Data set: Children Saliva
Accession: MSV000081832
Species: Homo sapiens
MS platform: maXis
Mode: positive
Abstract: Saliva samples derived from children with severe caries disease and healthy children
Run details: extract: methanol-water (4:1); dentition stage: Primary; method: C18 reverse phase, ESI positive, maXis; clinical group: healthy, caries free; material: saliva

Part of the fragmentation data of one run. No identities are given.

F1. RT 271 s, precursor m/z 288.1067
abundant [>50%]:
288.108
less abundant [10-50%]:
167.019,215.176,228.122,229.132,239.105,248.925,263.129,265.080,268.093

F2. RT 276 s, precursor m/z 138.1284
abundant [>50%]:
138.126
less abundant [10-50%]:
82.063,93.071,96.082,108.077

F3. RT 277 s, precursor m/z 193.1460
abundant [>50%]:
83.071,138.125
less abundant [10-50%]:
94.066,105.952,135.121,175.914,175.988
low abundance [<10%]:
82.070

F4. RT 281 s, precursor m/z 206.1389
abundant [>50%]:
206.137
less abundant [10-50%]:
84.960,163.121,171.102
low abundance [<10%]:
170.122,201.931

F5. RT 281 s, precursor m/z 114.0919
abundant [>50%]:
114.093
less abundant [10-50%]:
113.069,113.963,114.026

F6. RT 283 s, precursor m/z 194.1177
abundant [>50%]:
194.120
less abundant [10-50%]:
151.088,163.985

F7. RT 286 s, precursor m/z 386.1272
abundant [>50%]:
386.132
less abundant [10-50%]:
148.086,172.085,229.112,268.864,283.183,384.273
low abundance [<10%]:
230.128,232.744,361.799

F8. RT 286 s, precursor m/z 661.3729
abundant [>50%]:
207.096,239.125,283.149
less abundant [10-50%]:
140.070,163.079,237.110,316.198,335.196,464.544,597.317

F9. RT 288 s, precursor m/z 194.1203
abundant [>50%]:
194.121
less abundant [10-50%]:
135.122,136.094,167.146
low abundance [<10%]:
152.931

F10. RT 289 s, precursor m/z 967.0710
abundant [>50%]:
922.007
less abundant [10-50%]:
789.982,923.032
low abundance [<10%]:
257.115,303.044,565.952,664.027,791.016,921.728,922.978

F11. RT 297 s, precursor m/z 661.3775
abundant [>50%]:
207.099,283.152,315.178
less abundant [10-50%]:
177.087,284.156,316.179
low abundance [<10%]:
178.089,208.099,253.141,629.345

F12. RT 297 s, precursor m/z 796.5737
abundant [>50%]:
376.261,421.313
less abundant [10-50%]:
377.261,422.320
low abundance [<10%]:
496.941,497.914,512.975,625.708,733.454,774.401

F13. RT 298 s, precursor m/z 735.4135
abundant [>50%]:
177.089,207.100
less abundant [10-50%]:
254.889,283.150,284.157,359.206,402.013,448.889,521.279,551.305

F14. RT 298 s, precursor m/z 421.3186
abundant [>50%]:
376.259
less abundant [10-50%]:
377.265,421.316
low abundance [<10%]:
218.128,242.954,247.053,292.199,293.194,302.182,419.364

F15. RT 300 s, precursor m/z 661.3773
abundant [>50%]:
283.150,315.180
less abundant [10-50%]:
177.085,207.099,208.100
low abundance [<10%]:
193.083,239.127,253.146,284.159,315.349

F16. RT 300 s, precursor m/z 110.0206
abundant [>50%]:
87.005,96.010,99.010,110.021
less abundant [10-50%]:
89.956,105.015

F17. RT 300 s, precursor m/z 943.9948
abundant [>50%]:
943.994
less abundant [10-50%]:
278.859,298.204,461.072,475.060,513.068,654.327,744.891,902.517,913.464

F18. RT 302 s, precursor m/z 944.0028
abundant [>50%]:
556.049,567.943,658.008,741.249,785.160,786.018,801.998,878.898,899.895,903.045

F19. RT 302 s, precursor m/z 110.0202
abundant [>50%]:
87.002,99.016,110.024
less abundant [10-50%]:
100.089

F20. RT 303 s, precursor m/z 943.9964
abundant [>50%]:
943.988
less abundant [10-50%]:
228.121,491.869,503.039,519.037,650.860,667.592,761.851,858.550,905.511

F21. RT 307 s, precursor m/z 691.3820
abundant [>50%]:
207.099,283.152,315.180,345.189
less abundant [10-50%]:
177.088,284.152,627.329,659.357
low abundance [<10%]:
314.148,359.207

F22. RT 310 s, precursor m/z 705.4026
abundant [>50%]:
177.089,207.100,283.152,359.205,673.376
less abundant [10-50%]:
284.155,360.209,674.381
low abundance [<10%]:
208.102,253.141

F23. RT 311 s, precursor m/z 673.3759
abundant [>50%]:
207.098,283.154,359.205
less abundant [10-50%]:
177.088,208.099,253.140,284.154,360.206,377.215,673.376

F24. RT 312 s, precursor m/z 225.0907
abundant [>50%]:
165.072,225.094
less abundant [10-50%]:
105.034,140.994,156.978,160.989,189.934,196.997,197.104,207.985

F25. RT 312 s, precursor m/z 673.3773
abundant [>50%]:
177.090,207.097,283.149
less abundant [10-50%]:
284.167,302.888,322.160,359.209,437.191,505.907,634.968

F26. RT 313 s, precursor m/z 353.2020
abundant [>50%]:
177.087,207.098
less abundant [10-50%]:
83.024,178.084,198.990,230.121,236.214,253.139,254.120,351.215

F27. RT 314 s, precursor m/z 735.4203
abundant [>50%]:
177.088,207.098,283.152,359.202,703.384
less abundant [10-50%]:
253.144,329.192,673.376,674.380,704.392

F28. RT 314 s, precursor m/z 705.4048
abundant [>50%]:
283.148,673.374
less abundant [10-50%]:
177.090,207.098,253.135,284.155,357.043,359.205,377.210
low abundance [<10%]:
348.089

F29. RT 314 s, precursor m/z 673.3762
abundant [>50%]:
207.101,283.154,359.207
less abundant [10-50%]:
177.083,234.156,279.035,315.177,540.509,626.334,673.371

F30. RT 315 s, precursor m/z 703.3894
abundant [>50%]:
207.099,283.153
less abundant [10-50%]:
177.088,208.104,284.151,301.156,329.188,359.204,377.210,703.388

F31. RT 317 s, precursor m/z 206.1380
abundant [>50%]:
206.137
less abundant [10-50%]:
76.075,126.092,145.930,152.990,163.938,194.020
low abundance [<10%]:
84.994,85.974

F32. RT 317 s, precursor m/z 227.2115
abundant [>50%]:
184.204
less abundant [10-50%]:
133.971,185.206
low abundance [<10%]:
91.083,184.965,187.983

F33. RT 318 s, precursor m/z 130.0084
abundant [>50%]:
130.007
less abundant [10-50%]:
78.996,86.015,110.020,113.964

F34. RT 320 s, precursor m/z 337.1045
abundant [>50%]:
337.102
less abundant [10-50%]:
177.086,209.191,215.146
low abundance [<10%]:
258.131,279.163,290.861,296.850,300.998,317.088

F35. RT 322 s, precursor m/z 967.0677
abundant [>50%]:
922.016
less abundant [10-50%]:
258.958,320.912,433.956,454.928,520.085,562.060,675.247,923.016
low abundance [<10%]:
549.705

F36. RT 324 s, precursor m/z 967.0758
abundant [>50%]:
922.011
less abundant [10-50%]:
677.967,923.009
low abundance [<10%]:
265.115,279.161,685.038,766.952,896.891,922.158,924.030

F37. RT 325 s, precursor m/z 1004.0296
abundant [>50%]:
943.978
less abundant [10-50%]:
325.183,348.150,386.340,617.047,644.819,802.971,808.728,930.553,945.001

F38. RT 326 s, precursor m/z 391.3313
abundant [>50%]:
391.335
less abundant [10-50%]:
139.096,177.083,207.033,207.114,224.139,229.176,283.156,289.805,318.243

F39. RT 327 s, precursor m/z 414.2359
abundant [>50%]:
414.233
less abundant [10-50%]:
170.132,396.223
low abundance [<10%]:
184.071,229.180,284.028,314.137,320.258,352.863,412.207

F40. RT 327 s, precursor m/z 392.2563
abundant [>50%]:
177.087,308.205,392.253
less abundant [10-50%]:
83.047,207.093,263.176,283.153,329.200,374.239,375.247

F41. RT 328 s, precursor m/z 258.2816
abundant [>50%]:
258.283
less abundant [10-50%]:
214.912,216.179,240.200,240.270,256.300
low abundance [<10%]:
196.176,216.121

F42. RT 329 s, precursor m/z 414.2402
abundant [>50%]:
414.235
less abundant [10-50%]:
119.083,123.080,203.148,252.817,295.171,305.242,313.198,331.147,379.116

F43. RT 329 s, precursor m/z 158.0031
abundant [>50%]:
158.002
less abundant [10-50%]:
106.988,111.953,125.005,127.012

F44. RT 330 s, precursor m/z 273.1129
abundant [>50%]:
196.138,231.881
less abundant [10-50%]:
137.134,166.102,230.137,249.200,255.125

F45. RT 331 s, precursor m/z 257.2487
abundant [>50%]:
95.084,199.136,215.180,233.005,233.977
less abundant [10-50%]:
198.857

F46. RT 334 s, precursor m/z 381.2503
abundant [>50%]:
321.215,381.245
less abundant [10-50%]:
133.971,206.928,231.123,240.135,251.092,278.155,293.045,338.009

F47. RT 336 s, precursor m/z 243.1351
abundant [>50%]:
243.134
less abundant [10-50%]:
123.115,160.077,175.943,206.157
low abundance [<10%]:
159.029,162.053,177.982,224.218

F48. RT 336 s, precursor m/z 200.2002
abundant [>50%]:
200.201
less abundant [10-50%]:
94.976,135.970,157.999,176.992
low abundance [<10%]:
160.959,181.153

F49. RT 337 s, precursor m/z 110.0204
abundant [>50%]:
78.000,87.003,89.009,98.006,110.018

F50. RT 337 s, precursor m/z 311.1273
abundant [>50%]:
311.128
less abundant [10-50%]:
114.092
low abundance [<10%]:
95.102,99.122,125.134,129.091,142.939,181.068,212.096,268.261

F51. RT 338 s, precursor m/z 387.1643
abundant [>50%]:
136.922,305.105,341.127,342.136
less abundant [10-50%]:
154.928,172.941,219.170,243.162,323.122,364.142

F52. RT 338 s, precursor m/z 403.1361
abundant [>50%]:
211.933,212.929,234.950,241.124,300.161,357.100,362.110,380.116
less abundant [10-50%]:
381.119,381.161

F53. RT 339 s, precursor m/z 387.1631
abundant [>50%]:
305.105,341.133,364.149
less abundant [10-50%]:
138.919,154.929,172.038,323.124,324.127,366.147,387.165

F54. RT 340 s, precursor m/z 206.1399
abundant [>50%]:
206.136
less abundant [10-50%]:
102.054,164.969
low abundance [<10%]:
95.047,145.084,170.115,174.117,196.988

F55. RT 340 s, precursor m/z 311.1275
abundant [>50%]:
311.127
less abundant [10-50%]:
113.130,123.118,183.141,255.245,294.210
low abundance [<10%]:
142.938,156.013,249.227,269.295

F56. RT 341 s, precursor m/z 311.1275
abundant [>50%]:
311.129
less abundant [10-50%]:
142.936,246.190,277.210
low abundance [<10%]:
286.115

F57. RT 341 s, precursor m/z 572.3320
abundant [>50%]:
289.147
less abundant [10-50%]:
140.965,185.974,229.117,290.143,295.215,330.178,420.074,433.704,515.286

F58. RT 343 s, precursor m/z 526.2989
abundant [>50%]:
191.085
less abundant [10-50%]:
192.089,255.136
low abundance [<10%]:
142.938,176.975,189.066,190.074,223.114,256.144,272.160

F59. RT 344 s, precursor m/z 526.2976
abundant [>50%]:
191.085
less abundant [10-50%]:
163.054,223.106,255.128,255.149,256.141,312.262,320.259,338.908,490.893

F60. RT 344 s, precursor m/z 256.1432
abundant [>50%]:
191.088,192.088
less abundant [10-50%]:
97.100,107.087,237.229
low abundance [<10%]:
192.140,216.911

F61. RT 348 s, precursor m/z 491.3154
abundant [>50%]:
257.151
less abundant [10-50%]:
258.155,275.158
low abundance [<10%]:
156.942,253.142,254.136,259.063,285.171,298.185,489.801

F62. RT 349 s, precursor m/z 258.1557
abundant [>50%]:
97.097,98.102,113.057,113.124,125.131,139.111,149.043,167.175,215.186,236.928

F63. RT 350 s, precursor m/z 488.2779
abundant [>50%]:
177.087,207.097,283.149
less abundant [10-50%]:
239.134,253.144,257.150,284.162,313.157,315.178,329.193

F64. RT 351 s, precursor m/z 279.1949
abundant [>50%]:
279.192
less abundant [10-50%]:
81.068,109.104,177.128,193.155,197.154,221.150,222.122,262.096
low abundance [<10%]:
233.073

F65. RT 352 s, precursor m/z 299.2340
abundant [>50%]:
239.236,256.228
less abundant [10-50%]:
171.960,177.157,181.150,211.004,257.238,275.116,282.284,283.185

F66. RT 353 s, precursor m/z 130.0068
abundant [>50%]:
130.005
less abundant [10-50%]:
102.011,120.033

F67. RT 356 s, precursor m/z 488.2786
abundant [>50%]:
177.090,207.099,283.151
less abundant [10-50%]:
239.126,253.138,284.156,285.169,315.181,359.209
low abundance [<10%]:
208.096

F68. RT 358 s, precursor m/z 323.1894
abundant [>50%]:
136.990,155.004
less abundant [10-50%]:
85.103,116.968,137.990,160.950,169.193,235.201,317.098,321.238

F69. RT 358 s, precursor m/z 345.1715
abundant [>50%]:
345.172
less abundant [10-50%]:
117.040,133.927,158.971,176.988,207.836,256.209,274.139,315.179,327.269

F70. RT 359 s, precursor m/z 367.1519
abundant [>50%]:
367.151
less abundant [10-50%]:
93.070,167.069,283.138
low abundance [<10%]:
101.010,164.028,165.996,279.236,326.075,345.232

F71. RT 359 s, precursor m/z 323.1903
abundant [>50%]:
136.993,321.241
less abundant [10-50%]:
85.097,115.077,137.022,155.000,165.092,207.094,214.118,308.098

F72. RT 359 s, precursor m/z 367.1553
abundant [>50%]:
367.150
less abundant [10-50%]:
244.082,299.152,309.175,309.257,323.232,343.162,344.250,351.238,365.133

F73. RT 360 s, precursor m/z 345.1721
abundant [>50%]:
345.175
less abundant [10-50%]:
83.091,85.092,174.953,177.984,266.259,283.273,301.217,305.265,343.271

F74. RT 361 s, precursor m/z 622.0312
abundant [>50%]:
622.025
less abundant [10-50%]:
269.931
low abundance [<10%]:
212.914,289.945,289.969,331.953,351.271,393.979,395.252,558.024

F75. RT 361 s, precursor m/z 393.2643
abundant [>50%]:
393.261
less abundant [10-50%]:
391.335
low abundance [<10%]:
135.025,137.131,207.098,215.143,327.907,329.179,329.322,391.126

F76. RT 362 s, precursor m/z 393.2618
abundant [>50%]:
393.266
less abundant [10-50%]:
211.134,235.165,253.139,305.247,351.328,353.194,359.201,363.700,373.828

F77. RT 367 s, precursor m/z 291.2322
abundant [>50%]:
291.229
less abundant [10-50%]:
133.109
low abundance [<10%]:
80.948,113.899,177.122,205.200,215.861,245.179,267.957

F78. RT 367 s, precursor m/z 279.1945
abundant [>50%]:
149.021,279.192
less abundant [10-50%]:
97.065,123.048,123.077,143.103,175.904,183.138,205.192,245.222

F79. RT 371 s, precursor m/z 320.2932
abundant [>50%]:
180.147,275.047,288.041,303.229,303.923
less abundant [10-50%]:
123.119,258.138,275.161,277.116,318.310

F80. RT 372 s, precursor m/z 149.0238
abundant [>50%]:
149.021
less abundant [10-50%]:
88.980
low abundance [<10%]:
121.026,132.004

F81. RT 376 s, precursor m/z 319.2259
abundant [>50%]:
319.224
less abundant [10-50%]:
96.040,235.989,239.126,276.967
low abundance [<10%]:
221.117,225.211,230.825,239.195

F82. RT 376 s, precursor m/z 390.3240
abundant [>50%]:
355.288
less abundant [10-50%]:
162.134,177.087,208.130,283.161,349.299,356.037,356.286,359.198,370.243

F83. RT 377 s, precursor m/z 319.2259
abundant [>50%]:
319.223
low abundance [<10%]:
125.129,131.975,172.040,217.152,275.150,277.217,313.198,317.117,317.200

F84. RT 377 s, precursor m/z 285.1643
abundant [>50%]:
285.164
low abundance [<10%]:
121.107,149.128,196.171,229.095,230.107,249.248,266.227,266.255,283.261

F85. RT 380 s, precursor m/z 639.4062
abundant [>50%]:
81.063,175.096,204.111,237.131,324.359,339.226,574.353,636.904
less abundant [10-50%]:
89.057,133.086

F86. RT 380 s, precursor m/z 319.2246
abundant [>50%]:
319.225
low abundance [<10%]:
137.128,148.129,217.878,230.156,247.247,257.225,282.234,303.227,313.803

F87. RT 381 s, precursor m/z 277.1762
abundant [>50%]:
277.177
less abundant [10-50%]:
80.948,113.095,123.117,149.021,163.109,220.141,261.222,271.043,275.277

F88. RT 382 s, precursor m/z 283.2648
abundant [>50%]:
85.100,247.240,248.245,266.260
less abundant [10-50%]:
99.119,109.099,140.118,149.131,209.145,223.200

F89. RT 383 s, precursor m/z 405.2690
abundant [>50%]:
97.063,387.256,405.267
less abundant [10-50%]:
120.994,129.037,147.046,183.047,219.067,369.240,388.258

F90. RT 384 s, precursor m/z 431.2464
abundant [>50%]:
311.295,431.242
less abundant [10-50%]:
312.294,371.156
low abundance [<10%]:
182.987,311.352,318.191,353.205,388.010,429.294

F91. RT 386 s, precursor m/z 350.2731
abundant [>50%]:
305.217
less abundant [10-50%]:
92.061,93.000,100.127,134.070,165.133,166.038,234.021,241.217,247.219

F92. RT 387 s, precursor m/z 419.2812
abundant [>50%]:
419.278
less abundant [10-50%]:
111.079,187.080,216.924,315.262
low abundance [<10%]:
339.166,352.090,353.205,360.271,375.211

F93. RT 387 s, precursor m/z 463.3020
abundant [>50%]:
463.300
less abundant [10-50%]:
419.173
low abundance [<10%]:
199.095,215.057,243.068,243.169,271.194,321.175,337.162,441.181

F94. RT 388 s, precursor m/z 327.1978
abundant [>50%]:
327.198
less abundant [10-50%]:
214.125,255.159,263.212,271.164,279.097,283.167,292.239,309.258,316.676

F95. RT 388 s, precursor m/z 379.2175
abundant [>50%]:
193.015,211.029
less abundant [10-50%]:
111.114,120.993,162.023,192.220,195.011,315.693,321.240,338.268

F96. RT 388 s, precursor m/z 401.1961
abundant [>50%]:
401.198
less abundant [10-50%]:
101.078,274.114,321.234,327.263,383.321
low abundance [<10%]:
226.816,317.144,341.984,385.272

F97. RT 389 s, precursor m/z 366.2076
abundant [>50%]:
366.211
less abundant [10-50%]:
105.066,128.996,313.175,335.216,347.191
low abundance [<10%]:
156.135,190.844,314.194,342.235

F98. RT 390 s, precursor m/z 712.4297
abundant [>50%]:
369.205
less abundant [10-50%]:
263.190,312.176,366.208,370.209
low abundance [<10%]:
339.149,367.214,374.192,441.124,712.432

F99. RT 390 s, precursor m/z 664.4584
abundant [>50%]:
366.205,369.207
less abundant [10-50%]:
128.996,236.037,312.175,313.180,321.238,349.189,367.212,622.033

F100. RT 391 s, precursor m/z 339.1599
abundant [>50%]:
339.157
less abundant [10-50%]:
337.237
low abundance [<10%]:
121.096,142.935,143.054,161.121,279.199,297.171,305.182,321.270

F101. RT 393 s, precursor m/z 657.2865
abundant [>50%]:
454.240
less abundant [10-50%]:
286.052,339.154,455.244
low abundance [<10%]:
150.076,263.873,268.039,287.057,341.153,655.340

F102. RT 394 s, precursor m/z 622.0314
abundant [>50%]:
321.240,622.028
less abundant [10-50%]:
322.244,540.014
low abundance [<10%]:
227.932,254.931,333.944,346.821,393.966,567.740

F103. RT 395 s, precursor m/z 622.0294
abundant [>50%]:
321.239,622.032
less abundant [10-50%]:
322.236,323.221
low abundance [<10%]:
273.202,331.952,339.268,540.024,559.389,620.344

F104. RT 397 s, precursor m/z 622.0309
abundant [>50%]:
622.025
less abundant [10-50%]:
321.239,323.212,329.959,371.974,443.150,620.337
low abundance [<10%]:
229.915,322.242,339.168

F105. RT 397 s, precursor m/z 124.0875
abundant [>50%]:
124.089
less abundant [10-50%]:
79.519

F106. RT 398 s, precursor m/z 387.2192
abundant [>50%]:
123.113,175.112,213.161,221.132,252.914,306.138,361.229,378.130,385.263,385.303

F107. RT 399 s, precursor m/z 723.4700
abundant [>50%]:
425.208
less abundant [10-50%]:
339.292,343.209,409.233,426.225,429.261,537.045,608.693,683.192,708.406

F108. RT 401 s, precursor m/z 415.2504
abundant [>50%]:
415.245
less abundant [10-50%]:
162.967,172.974,201.006,215.991,225.159,313.152,329.174,372.264,380.321

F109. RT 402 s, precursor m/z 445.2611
abundant [>50%]:
445.261
less abundant [10-50%]:
107.087,179.079,186.051,191.067,219.004,315.100,345.224,387.217,407.154

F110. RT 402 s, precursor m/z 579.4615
abundant [>50%]:
321.236
less abundant [10-50%]:
165.165,281.204,282.227,319.227,319.265,320.232,322.242,323.259,375.343

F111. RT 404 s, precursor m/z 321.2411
abundant [>50%]:
321.243
less abundant [10-50%]:
85.029,169.193,281.224,319.223,319.248
low abundance [<10%]:
135.009,281.198,283.901

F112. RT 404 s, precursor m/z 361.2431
abundant [>50%]:
125.061
less abundant [10-50%]:
103.022,129.037,131.056,177.022,193.077,222.061,284.150,339.259,359.261

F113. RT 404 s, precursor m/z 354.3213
abundant [>50%]:
331.303,354.321
less abundant [10-50%]:
99.061,113.077,172.119,211.025,226.099,313.301,332.338,333.300

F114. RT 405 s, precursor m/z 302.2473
abundant [>50%]:
97.024,135.052,145.100,283.222
less abundant [10-50%]:
165.091,224.001,255.172

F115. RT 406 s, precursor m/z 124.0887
abundant [>50%]:
124.089
less abundant [10-50%]:
79.062,115.962

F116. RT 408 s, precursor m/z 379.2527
abundant [>50%]:
175.042,193.052
less abundant [10-50%]:
103.022,361.242,362.242
low abundance [<10%]:
120.999,192.031,194.058,361.197,377.266

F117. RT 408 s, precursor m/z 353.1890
abundant [>50%]:
331.300,353.193
less abundant [10-50%]:
99.062,118.077,163.147,173.129,209.137,291.229,325.149,332.306

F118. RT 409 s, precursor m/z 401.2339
abundant [>50%]:
401.234
less abundant [10-50%]:
383.318,399.223
low abundance [<10%]:
162.099,231.083,234.010,245.146,256.166,385.258,399.309
